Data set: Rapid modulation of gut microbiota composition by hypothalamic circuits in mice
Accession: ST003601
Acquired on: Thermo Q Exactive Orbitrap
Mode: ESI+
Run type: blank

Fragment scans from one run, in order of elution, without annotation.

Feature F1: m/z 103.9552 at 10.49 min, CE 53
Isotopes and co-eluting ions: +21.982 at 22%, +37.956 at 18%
mz: [58.0654, 60.0811, 62.0604, 92.0018]
I: [83, 100, 40, 57]

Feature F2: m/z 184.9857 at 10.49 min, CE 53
mz: [56.6873, 59.8651, 74.5336, 88.4895, 92.0014, 106.3049, 142.4748, 153.0652, 172.9198]
I: [75, 81, 79, 86, 88, 93, 93, 95, 100]

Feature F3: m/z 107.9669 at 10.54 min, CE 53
mz: [65.9875, 67.0418, 75.0120, 92.0031]
I: [49, 52, 46, 100]

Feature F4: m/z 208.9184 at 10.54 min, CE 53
mz: [68.5329, 73.3230, 85.6592, 92.0037, 121.0263, 182.6639, 184.0327]
I: [86, 75, 69, 94, 84, 83, 100]

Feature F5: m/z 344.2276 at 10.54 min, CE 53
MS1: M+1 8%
mz: [55.0857, 69.9841, 83.0937, 104.1395, 162.1465, 254.1291, 327.2015]
I: [21, 22, 23, 24, 25, 27, 100]

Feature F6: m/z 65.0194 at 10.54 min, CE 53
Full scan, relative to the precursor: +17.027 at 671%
mz: [55.0298, 56.3311, 57.6943]
I: [84, 93, 100]

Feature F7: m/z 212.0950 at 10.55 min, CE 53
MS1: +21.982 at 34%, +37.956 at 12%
mz: [58.0654, 140.8182, 168.0672, 208.9336, 212.0961]
I: [36, 20, 18, 24, 100]

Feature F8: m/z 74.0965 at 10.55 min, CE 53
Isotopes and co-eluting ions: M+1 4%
mz: [58.0291]
I: [100]

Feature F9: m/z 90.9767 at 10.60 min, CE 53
mz: [50.0155, 51.1977, 73.0844]
I: [100, 36, 51]

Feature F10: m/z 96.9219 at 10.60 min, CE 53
mz: [50.5840, 50.6801, 56.0499, 58.2943, 65.9553, 66.8508]
I: [55, 56, 100, 61, 68, 66]

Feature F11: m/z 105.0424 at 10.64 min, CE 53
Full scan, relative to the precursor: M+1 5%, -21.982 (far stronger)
mz: [52.7710, 53.1135, 59.6636, 64.0161, 87.6557]
I: [2, 2, 2, 100, 3]

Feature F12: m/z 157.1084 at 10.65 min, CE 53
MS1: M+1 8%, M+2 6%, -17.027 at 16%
mz: [92.0019, 128.0823, 147.0576, 157.1088]
I: [100, 68, 40, 94]

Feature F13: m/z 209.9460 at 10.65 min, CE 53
mz: [59.3783, 69.3728, 73.5377, 76.0801, 91.3087, 92.0029, 137.8281, 155.6863]
I: [49, 47, 50, 55, 61, 100, 66, 58]

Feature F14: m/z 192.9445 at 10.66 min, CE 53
mz: [56.8045, 59.8802, 60.3961, 62.4688, 72.9857, 75.1399, 84.3620, 107.3290, 107.8087, 161.7511]
I: [75, 72, 79, 80, 79, 83, 92, 85, 100, 86]

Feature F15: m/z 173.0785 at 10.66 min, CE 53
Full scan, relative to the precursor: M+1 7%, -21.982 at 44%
mz: [69.8986, 90.9769, 92.0033, 173.0787]
I: [36, 35, 50, 100]

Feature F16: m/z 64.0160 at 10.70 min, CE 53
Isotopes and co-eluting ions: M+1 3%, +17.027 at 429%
mz: [64.0184]
I: [100]

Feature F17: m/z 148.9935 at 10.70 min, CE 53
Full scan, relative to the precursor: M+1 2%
mz: [57.0167, 83.0506, 92.0015, 111.8874]
I: [68, 81, 100, 96]

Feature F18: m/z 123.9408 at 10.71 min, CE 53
mz: [59.0680, 77.0913, 83.0609, 91.9995]
I: [42, 100, 8, 5]

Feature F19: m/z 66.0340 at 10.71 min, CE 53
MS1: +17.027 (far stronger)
mz: [54.0181, 66.0341]
I: [3, 100]

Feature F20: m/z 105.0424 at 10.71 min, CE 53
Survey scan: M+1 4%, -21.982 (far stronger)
mz: [54.1876, 60.4887, 60.5266, 65.0195, 67.5346, 70.6678, 76.6099, 82.2717, 83.0305]
I: [77, 100, 66, 92, 76, 70, 75, 97, 80]

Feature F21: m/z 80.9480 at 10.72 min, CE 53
mz: [53.9979, 54.0343]
I: [36, 100]

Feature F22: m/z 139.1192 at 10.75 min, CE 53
mz: [55.2967, 55.5712, 74.0870, 82.2644, 92.1103, 121.0397, 133.7581]
I: [6, 6, 10, 8, 100, 9, 8]

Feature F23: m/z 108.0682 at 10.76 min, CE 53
mz: [50.5360, 52.3708, 91.9990]
I: [83, 100, 95]

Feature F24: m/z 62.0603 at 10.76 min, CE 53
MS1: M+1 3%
mz: [62.0604]
I: [100]

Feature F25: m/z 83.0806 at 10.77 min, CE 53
mz: [72.8977, 74.0605, 74.1005]
I: [100, 96, 93]

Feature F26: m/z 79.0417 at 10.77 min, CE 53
mz: [52.0186, 60.7865, 76.0199, 79.0415]
I: [100, 3, 4, 9]

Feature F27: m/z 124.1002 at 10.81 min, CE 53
mz: [59.0451, 59.0680, 77.0914, 83.0604]
I: [5, 29, 100, 6]

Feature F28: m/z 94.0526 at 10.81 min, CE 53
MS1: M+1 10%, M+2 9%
mz: [52.0185, 53.0266, 57.0284, 60.9757, 71.0099, 74.1069, 94.0526]
I: [100, 52, 48, 45, 48, 52, 67]

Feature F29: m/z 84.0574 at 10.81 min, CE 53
mz: [72.1938, 84.0556]
I: [46, 100]

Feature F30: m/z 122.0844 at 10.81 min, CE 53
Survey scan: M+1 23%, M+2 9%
mz: [68.0166, 75.0758, 80.9479, 122.0844]
I: [5, 100, 10, 19]
